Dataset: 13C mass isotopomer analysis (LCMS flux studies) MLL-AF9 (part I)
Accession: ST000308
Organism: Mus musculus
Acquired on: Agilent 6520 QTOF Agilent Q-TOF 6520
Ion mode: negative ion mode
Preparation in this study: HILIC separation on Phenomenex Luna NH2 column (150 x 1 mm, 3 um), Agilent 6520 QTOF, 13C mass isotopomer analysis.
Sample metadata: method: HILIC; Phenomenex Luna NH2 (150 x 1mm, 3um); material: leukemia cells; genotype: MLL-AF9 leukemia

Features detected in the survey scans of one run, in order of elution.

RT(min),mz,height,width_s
23.77,174.952,2.6e3,6
23.77,307.078,1.5e3,131
23.77,263.008,1.3e3,6
23.79,635.252,1.3e3,22
23.91,144.869,1.8e3,249
23.94,217.002,2.4e3,147
23.99,617.238,1.3e3,49
24.11,381.905,1.3e3,49
24.12,288.910,1.6e3,87
24.17,174.954,3.3e3,28
24.21,388.126,1.2e3,4
24.26,292.890,2.3e3,66
24.27,333.914,1.2e3,65
24.29,263.005,1.5e3,51
24.29,617.238,1.5e3,39
24.29,274.880,1.4e3,83
24.29,442.869,1.3e3,176
24.37,288.912,1.4e3,15
24.39,174.955,3.1e3,37
24.57,207.068,2.2e3,440
24.66,314.905,5.5e3,109
24.66,318.887,1.6e3,21
24.79,195.809,1.3e3,70
24.91,174.955,3.4e3,77
25.01,318.889,1.5e3,26
25.02,249.038,1.5e3,62
25.02,362.894,1.3e3,31
25.06,196.903,2.2e3,135
25.09,146.868,1.4e3,14
25.12,292.891,2.4e3,39
25.17,119.035,2.9e3,96
25.19,434.891,1.3e3,32
25.21,210.931,4.1e3,299
25.24,283.261,1.2e3,5
25.31,518.849,1.2e3,100
25.39,249.039,1.6e3,21
25.47,318.887,1.6e3,61
25.49,234.922,2.9e3,191
25.52,617.238,1.2e3,87
25.67,195.032,1.3e3,47
25.72,263.005,1.6e3,70
25.72,277.931,1.4e3,40
25.74,503.276,1.3e3,98
25.82,207.071,2.0e3,5
25.96,249.039,1.5e3,15
26.06,338.896,2.5e3,253
26.07,209.933,1.3e3,203
26.07,434.893,1.2e3,64
26.09,234.922,2.8e3,55
26.09,329.921,2.7e3,71
26.16,396.864,2.4e3,167
26.17,337.898,3.3e3,256
26.19,263.004,1.8e3,20
26.21,422.106,1.3e3,44
26.22,335.902,3.0e3,270
26.22,288.910,1.8e3,108
26.26,233.924,3.1e3,164
26.29,286.911,3.6e3,208
26.32,173.957,4.1e3,245
26.32,174.955,3.8e3,42
26.36,292.890,4.4e3,29
26.37,155.946,2.4e3,224
26.37,437.106,1.5e3,8
26.39,310.901,1.7e3,25
26.39,545.280,1.4e3,10
26.39,372.134,1.4e3,38
26.41,255.232,2.2e3,133
26.41,335.904,1.4e3,7
26.42,162.838,2.8e3,84
26.42,160.841,2.6e3,62
26.42,541.280,1.2e3,9
26.42,456.125,1.2e3,9
26.44,721.340,1.7e3,7
26.44,591.244,1.2e3,6
26.46,156.945,1.8e3,165
26.46,345.089,1.4e3,58
26.46,727.344,1.2e3,6
26.46,639.282,1.2e3,13
26.47,219.844,1.7e3,27
26.47,527.274,1.7e3,17
26.47,840.382,1.6e3,4
26.47,717.346,1.3e3,9
26.47,698.329,1.2e3,5
26.49,680.316,2.6e3,13
26.49,678.311,2.3e3,8
26.49,723.354,2.1e3,24
26.49,703.336,2.1e3,10
26.49,695.336,1.9e3,30
26.49,621.288,1.8e3,9
26.49,682.320,1.8e3,23
26.49,712.329,1.7e3,22
26.49,694.330,1.5e3,11
26.49,646.315,1.4e3,16
26.49,676.330,1.4e3,33
26.49,622.287,1.3e3,11
26.49,719.351,1.3e3,21
26.49,683.326,1.3e3,9
26.49,704.349,1.3e3,7
26.49,541.281,1.3e3,22
26.49,620.298,1.3e3,9
26.51,268.155,2.5e3,7
26.51,681.331,1.9e3,17
26.51,692.335,1.8e3,14
26.51,696.322,1.5e3,23
26.51,543.282,1.5e3,34
26.51,876.400,1.3e3,30
26.52,707.353,2.9e3,26
26.52,705.345,2.7e3,20
26.52,736.359,2.0e3,10
26.52,874.390,1.6e3,5
26.52,699.338,1.5e3,13
26.54,738.347,2.1e3,12
26.54,527.279,2.1e3,22
26.54,855.425,2.1e3,20
26.54,662.322,2.0e3,13
26.54,769.365,1.8e3,21
26.54,199.803,1.4e3,60
26.54,740.345,1.4e3,9
26.54,477.259,1.3e3,42
26.54,795.381,1.2e3,13
26.56,739.354,2.3e3,28
26.56,693.339,2.2e3,26
26.56,838.409,1.8e3,13
26.56,329.232,1.6e3,7
26.56,710.342,1.5e3,24
26.56,698.341,1.4e3,35
26.56,678.324,1.4e3,12
26.56,548.125,1.3e3,6
26.56,726.337,1.2e3,16
26.56,856.413,1.2e3,13
26.57,634.257,2.3e3,29
26.57,516.277,1.6e3,11
26.57,857.415,1.5e3,25
26.57,771.371,1.4e3,23
26.57,647.342,1.3e3,33
26.57,768.362,1.3e3,23
26.57,767.369,1.2e3,29
26.57,255.821,1.2e3,47
26.59,711.338,2.1e3,14
26.59,675.340,1.9e3,33
26.59,725.350,1.7e3,25
26.59,771.352,1.3e3,11
26.59,947.428,1.3e3,10
26.59,867.411,1.2e3,7
26.61,293.176,4.4e3,8
26.61,837.423,3.0e3,20
26.61,119.032,2.2e3,12
26.61,873.409,1.8e3,36
26.61,690.348,1.7e3,39
26.61,727.353,1.7e3,35
26.61,947.442,1.5e3,20
26.61,171.139,1.5e3,13
26.61,713.340,1.5e3,28
26.61,891.404,1.3e3,23
26.61,871.427,1.2e3,19
26.61,445.230,1.2e3,13
26.62,677.336,1.9e3,36
26.62,754.372,1.6e3,42
26.62,741.355,1.4e3,41
26.64,661.370,2.8e3,44
26.64,505.272,2.1e3,24
26.64,729.354,1.3e3,44
26.64,985.479,1.2e3,11
26.66,691.346,2.7e3,38
26.66,401.198,1.2e3,20
26.67,697.344,2.5e3,41
26.67,903.425,1.3e3,12
26.69,513.293,3.5e3,24
26.69,500.656,3.2e3,7
26.69,663.343,3.0e3,50
26.69,689.348,2.9e3,38
26.69,753.375,2.8e3,40
26.69,1002.327,2.8e3,8
26.69,527.277,2.1e3,40
26.69,679.334,1.9e3,38
26.71,315.252,2.9e3,7
26.71,351.231,2.6e3,5
26.71,929.430,2.0e3,21
26.71,330.975,1.7e3,5
26.71,965.434,1.2e3,16
26.72,273.152,3.9e3,11
26.72,755.369,2.5e3,37
26.72,741.363,1.2e3,12
26.74,472.248,2.9e3,82
26.74,199.169,1.8e3,7
26.74,513.664,1.8e3,4
26.74,525.665,1.5e3,8
26.74,875.404,1.4e3,39
26.74,791.358,1.2e3,15
26.74,620.297,1.2e3,19
26.76,487.280,5.2e3,54
26.76,501.663,5.0e3,8
26.76,380.974,2.0e3,7
26.76,444.968,1.3e3,6
26.77,1004.338,4.3e3,7
26.77,503.272,4.2e3,56
26.77,501.264,3.6e3,55
26.77,197.807,2.9e3,64
26.77,173.957,2.3e3,29
26.77,931.427,1.7e3,22
